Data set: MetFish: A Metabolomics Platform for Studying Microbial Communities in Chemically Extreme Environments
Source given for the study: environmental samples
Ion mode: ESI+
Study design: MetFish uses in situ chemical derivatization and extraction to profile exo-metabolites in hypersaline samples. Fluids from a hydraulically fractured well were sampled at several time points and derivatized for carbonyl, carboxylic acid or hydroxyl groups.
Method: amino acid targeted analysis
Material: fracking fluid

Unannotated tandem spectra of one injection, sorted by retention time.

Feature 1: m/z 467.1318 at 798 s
BEGIN PEAKS
mz 218.0637 abund 1.000
mz 251.0851 abund 0.359
mz 234.0824 abund 0.336
mz 250.0772 abund 0.319
mz 174.0136 abund 0.317
mz 186.1154 abund 0.230
mz 219.0715 abund 0.211
mz 233.0745 abund 0.135
mz 214.0689 abund 0.126
mz 171.0918 abund 0.076
mz 169.0889 abund 0.067
mz 249.0695 abund 0.066
mz 175.0214 abund 0.064
mz 373.0767 abund 0.056
END PEAKS

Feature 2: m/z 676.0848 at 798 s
BEGIN PEAKS
mz 388.1121 abund 1.000
mz 251.0853 abund 0.516
mz 250.0774 abund 0.324
mz 389.1125 abund 0.245
mz 428.1027 abund 0.217
mz 252.0867 abund 0.106
mz 236.0616 abund 0.064
END PEAKS

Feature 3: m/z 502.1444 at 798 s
BEGIN PEAKS
mz 251.0852 abund 1.000
mz 252.0859 abund 0.296
mz 236.0616 abund 0.121
mz 421.1669 abund 0.085
mz 420.1671 abund 0.054
mz 253.0828 abund 0.049
END PEAKS

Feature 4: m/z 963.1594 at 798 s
BEGIN PEAKS
mz 388.1121 abund 1.000
mz 446.1179 abund 0.992
mz 389.1128 abund 0.264
mz 447.1194 abund 0.194
mz 250.0773 abund 0.069
mz 340.1220 abund 0.067
mz 453.0815 abund 0.048
END PEAKS

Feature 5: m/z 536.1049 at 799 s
BEGIN PEAKS
mz 251.0853 abund 1.000
mz 88.0223 abund 0.812
mz 312.0946 abund 0.792
mz 250.0774 abund 0.532
mz 119.9941 abund 0.292
mz 309.0907 abund 0.193
mz 252.0872 abund 0.165
mz 186.0919 abund 0.156
mz 179.9611 abund 0.152
mz 311.0888 abund 0.110
mz 297.0704 abund 0.075
mz 308.0827 abund 0.065
mz 171.1045 abund 0.064
mz 236.0617 abund 0.061
END PEAKS

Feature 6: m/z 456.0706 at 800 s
BEGIN PEAKS
mz 391.1118 abund 1.000
mz 389.1144 abund 0.609
mz 406.0925 abund 0.598
mz 374.1020 abund 0.583
mz 390.1144 abund 0.487
mz 341.1276 abund 0.342
mz 375.1010 abund 0.332
mz 342.1295 abund 0.328
mz 440.0665 abund 0.312
mz 392.1119 abund 0.280
mz 376.1012 abund 0.259
mz 309.1373 abund 0.252
mz 356.0923 abund 0.252
mz 347.0779 abund 0.247
END PEAKS

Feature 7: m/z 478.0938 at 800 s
BEGIN PEAKS
mz 250.0774 abund 1.000
mz 251.0847 abund 0.988
mz 88.0222 abund 0.697
mz 252.0865 abund 0.312
mz 454.0823 abund 0.311
mz 453.0818 abund 0.261
mz 253.0823 abund 0.235
mz 90.0180 abund 0.197
mz 119.9940 abund 0.163
mz 455.0803 abund 0.143
mz 121.9898 abund 0.136
mz 181.9564 abund 0.124
mz 389.1196 abund 0.093
mz 374.0959 abund 0.087
END PEAKS

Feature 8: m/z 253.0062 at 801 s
BEGIN PEAKS
mz 237.0621 abund 1.000
mz 238.0580 abund 0.337
mz 171.1017 abund 0.056
mz 172.1087 abund 0.054
mz 236.0617 abund 0.053
END PEAKS

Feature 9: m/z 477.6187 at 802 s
BEGIN PEAKS
mz 251.0852 abund 1.000
mz 250.0775 abund 0.792
mz 88.0223 abund 0.753
mz 453.0824 abund 0.313
mz 252.0872 abund 0.257
mz 253.0820 abund 0.249
mz 119.9941 abund 0.205
mz 454.0823 abund 0.200
mz 90.0181 abund 0.199
mz 121.9899 abund 0.145
mz 181.9567 abund 0.110
mz 374.0963 abund 0.089
mz 389.1195 abund 0.080
mz 455.0818 abund 0.073
END PEAKS

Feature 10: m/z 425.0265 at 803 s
BEGIN PEAKS
mz 251.0853 abund 1.000
mz 425.0266 abund 0.656
mz 361.0646 abund 0.438
mz 250.0774 abund 0.229
mz 236.0615 abund 0.187
mz 130.0655 abund 0.159
mz 362.0658 abund 0.127
mz 235.0665 abund 0.122
mz 147.0683 abund 0.099
mz 158.0603 abund 0.098
mz 186.0917 abund 0.083
mz 174.0916 abund 0.071
mz 171.1045 abund 0.057
mz 234.0374 abund 0.048
END PEAKS

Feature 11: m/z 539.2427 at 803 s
BEGIN PEAKS
mz 251.0853 abund 1.000
mz 250.0775 abund 0.182
mz 252.0861 abund 0.138
mz 236.0613 abund 0.101
END PEAKS

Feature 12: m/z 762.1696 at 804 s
BEGIN PEAKS
mz 309.0909 abund 1.000
mz 251.0853 abund 0.829
mz 388.1122 abund 0.431
mz 250.0774 abund 0.371
mz 389.1142 abund 0.243
mz 453.0817 abund 0.164
mz 340.1211 abund 0.143
mz 294.0675 abund 0.136
mz 390.1142 abund 0.128
mz 454.0831 abund 0.120
mz 186.0914 abund 0.114
mz 236.0616 abund 0.107
mz 374.0967 abund 0.088
mz 252.0872 abund 0.084
END PEAKS
